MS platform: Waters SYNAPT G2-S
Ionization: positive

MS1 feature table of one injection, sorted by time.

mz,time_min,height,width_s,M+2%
221.154,2.24,8.7e2,8,-
205.086,2.24,7.2e2,16,-
275.139,2.24,5.4e2,14,-
176.108,2.25,4.6e3,4,-
250.144,2.25,3.7e3,3,-
160.076,2.25,3.3e3,4,-
223.095,2.25,3.3e3,4,-
297.167,2.25,3.2e3,6,-
307.115,2.25,2.7e3,4,-
204.102,2.25,1.6e3,5,-
211.096,2.25,9.5e2,8,-
219.077,2.25,7.9e2,7,-
318.137,2.25,7.7e2,12,-
254.139,2.25,7.2e2,18,-
342.192,2.25,7.0e2,7,-
126.023,2.25,6.9e2,8,-
302.140,2.25,4.9e2,8,-
143.086,2.25,4.6e2,10,-
310.130,2.25,4.3e2,15,-
276.124,2.25,4.0e2,22,-
215.084,2.27,4.6e3,3,-
373.147,2.27,3.5e3,6,-
344.206,2.27,3.1e3,8,-
197.117,2.27,3.0e3,3,-
184.097,2.27,2.8e3,8,-
391.145,2.27,2.4e3,4,-
153.090,2.27,2.3e3,6,-
263.089,2.27,1.8e3,3,-
122.027,2.27,1.7e3,3,-
189.112,2.27,1.3e3,7,-
463.255,2.27,1.3e3,17,-
164.038,2.27,1.3e3,4,-
237.122,2.27,9.9e2,7,-
247.096,2.27,6.9e2,13,-
281.136,2.27,5.4e2,19,-
121.029,2.29,7.6e3,3,-
274.107,2.29,2.9e3,5,-
266.138,2.29,2.6e3,6,-
173.117,2.29,1.6e3,7,-
333.143,2.29,1.2e3,7,-
258.133,2.29,1.0e3,4,-
162.022,2.29,8.1e2,13,-
342.138,2.29,7.1e2,6,-
309.167,2.29,6.7e2,11,-
221.117,2.29,6.6e2,23,-
188.074,2.29,4.5e2,7,-
327.202,2.31,6.4e3,3,-
503.121,2.31,5.0e3,5,-
357.152,2.31,4.6e3,4,-
187.087,2.31,3.6e3,3,-
239.126,2.31,3.6e3,5,-
159.092,2.31,2.0e3,5,-
181.123,2.31,1.9e3,5,-
103.055,2.31,1.7e3,6,-
249.111,2.31,1.6e3,5,-
265.154,2.31,1.6e3,5,-
269.173,2.31,1.5e3,9,-
360.149,2.31,1.4e3,6,-
212.128,2.31,1.1e3,7,-
235.096,2.31,7.4e2,13,-
324.192,2.31,6.5e2,4,-
166.123,2.31,4.0e2,6,-
399.107,2.32,4.1e3,4,-
457.110,2.32,3.8e3,3,-
126.066,2.32,1.4e3,3,-
123.044,2.34,7.4e3,4,-
450.140,2.34,6.1e3,3,-
282.131,2.34,1.6e3,5,-
225.126,2.34,8.4e2,20,-
173.097,2.34,4.1e2,24,-
349.121,2.36,7.7e3,4,-
471.068,2.36,7.0e3,4,-
326.196,2.36,6.0e3,6,-
220.080,2.36,3.0e3,4,-
293.148,2.36,2.6e3,8,-
162.092,2.36,2.5e3,6,-
554.223,2.36,2.5e3,3,-
174.092,2.36,2.5e3,11,-
188.107,2.36,1.9e3,4,-
205.097,2.36,1.9e3,6,-
121.065,2.36,1.7e3,4,-
107.049,2.36,1.3e3,4,-
253.157,2.36,1.0e3,12,-
335.106,2.36,9.4e2,4,-
221.078,2.36,8.4e2,14,-
265.143,2.36,4.5e2,13,-
211.131,2.37,2.5e3,5,-
147.117,2.37,1.6e3,6,-
136.076,2.37,1.3e3,8,-
328.175,2.37,8.6e2,9,-
211.169,2.37,8.4e2,8,-
337.177,2.37,7.6e2,15,-
237.111,2.37,6.6e2,9,-
568.202,2.39,4.1e3,3,-
288.089,2.39,3.5e3,3,-
275.100,2.39,2.2e3,4,-
348.112,2.39,1.6e3,5,-
144.082,2.39,1.1e3,4,-
325.161,2.39,8.7e2,4,-
229.120,2.39,7.0e2,4,-
337.162,2.39,6.7e2,40,-
281.100,2.39,6.2e2,4,-
306.135,2.39,5.5e2,7,-
116.071,2.39,5.0e2,7,-
180.139,2.41,6.4e3,6,-
109.102,2.41,5.2e3,5,-
327.178,2.41,4.7e3,4,-
111.081,2.41,4.2e3,5,-
425.178,2.41,4.2e3,5,-
151.112,2.41,3.4e3,5,-
170.081,2.41,3.0e3,5,-
123.117,2.41,2.8e3,5,-
207.066,2.41,2.3e3,7,-
158.081,2.41,2.1e3,8,-
297.167,2.41,1.6e3,9,-
233.153,2.41,1.5e3,9,-
348.184,2.41,1.3e3,5,-
223.132,2.41,1.3e3,8,-
246.112,2.41,1.3e3,8,-
343.138,2.41,1.3e3,5,-
427.193,2.41,1.2e3,9,-
168.103,2.41,1.2e3,4,-
284.092,2.41,9.3e2,9,-
299.091,2.41,9.2e2,3,-
441.151,2.41,9.1e2,6,-
178.123,2.41,8.6e2,10,-
195.138,2.41,8.3e2,5,-
148.076,2.41,7.7e2,8,-
241.143,2.41,6.0e2,5,-
175.149,2.43,2.1e3,5,-
135.044,2.43,1.9e3,8,-
177.128,2.43,1.0e3,8,-
214.144,2.43,1.0e3,4,-
251.165,2.43,9.1e2,6,-
423.162,2.43,6.8e2,21,-
289.070,2.43,6.2e2,6,-
149.096,2.45,4.5e3,8,-
239.126,2.45,1.4e3,7,-
235.107,2.45,1.3e3,5,-
280.096,2.45,7.5e2,11,-
331.137,2.45,7.2e2,6,-
206.118,2.45,6.5e2,14,-
293.041,2.45,6.4e2,9,-
255.065,2.47,7.8e3,3,-
426.175,2.47,5.1e3,5,-
224.129,2.47,4.7e3,5,-
264.121,2.47,4.3e3,5,-
182.129,2.47,4.2e3,5,-
120.081,2.47,9.5e2,8,-
322.131,2.47,7.8e2,6,-
425.168,2.47,7.6e2,6,-
371.168,2.47,6.9e2,5,-
280.115,2.47,6.4e2,9,-
245.092,2.49,2.6e3,3,-
408.162,2.49,1.5e3,4,-
293.137,2.49,9.3e2,15,-
178.087,2.51,3.5e3,10,-
150.092,2.51,3.0e3,7,-
369.152,2.51,2.5e3,5,-
132.081,2.51,1.3e3,11,-
224.092,2.51,1.2e3,7,-
355.174,2.51,1.1e3,7,-
246.074,2.51,9.0e2,5,-
307.153,2.51,8.2e2,7,-
163.076,2.51,7.0e2,15,-
181.086,2.52,3.2e3,4,-
223.096,2.52,2.9e3,4,-
285.077,2.52,1.5e3,3,-
401.180,2.52,1.3e3,5,-
243.120,2.52,1.3e3,4,-
218.077,2.52,1.3e3,3,-
309.167,2.52,1.2e3,10,-
311.183,2.52,6.2e2,10,-
175.076,2.52,4.4e2,15,-
196.095,2.54,7.6e3,3,-
471.090,2.54,7.1e3,4,-
212.128,2.54,6.7e3,4,-
259.097,2.54,2.4e3,7,-
107.049,2.54,2.2e3,5,-
212.059,2.54,2.0e3,4,-
148.040,2.54,2.0e3,6,-
241.105,2.54,1.8e3,5,-
156.066,2.54,1.8e3,4,-
179.034,2.54,1.4e3,4,-
123.044,2.54,1.3e3,8,-
287.091,2.54,1.3e3,5,-
149.060,2.54,1.1e3,6,-
166.123,2.54,1.1e3,6,-
260.093,2.54,9.0e2,8,-
369.187,2.54,8.8e2,8,-
431.098,2.54,8.8e2,5,-
272.093,2.54,6.7e2,4,-
235.147,2.54,6.4e2,11,-
317.156,2.54,6.0e2,15,-
229.119,2.54,5.3e2,5,-
385.147,2.56,5.0e3,6,-
242.139,2.56,3.6e3,5,-
183.102,2.56,1.9e3,5,-
201.113,2.56,1.8e3,7,-
315.144,2.56,1.4e3,4,-
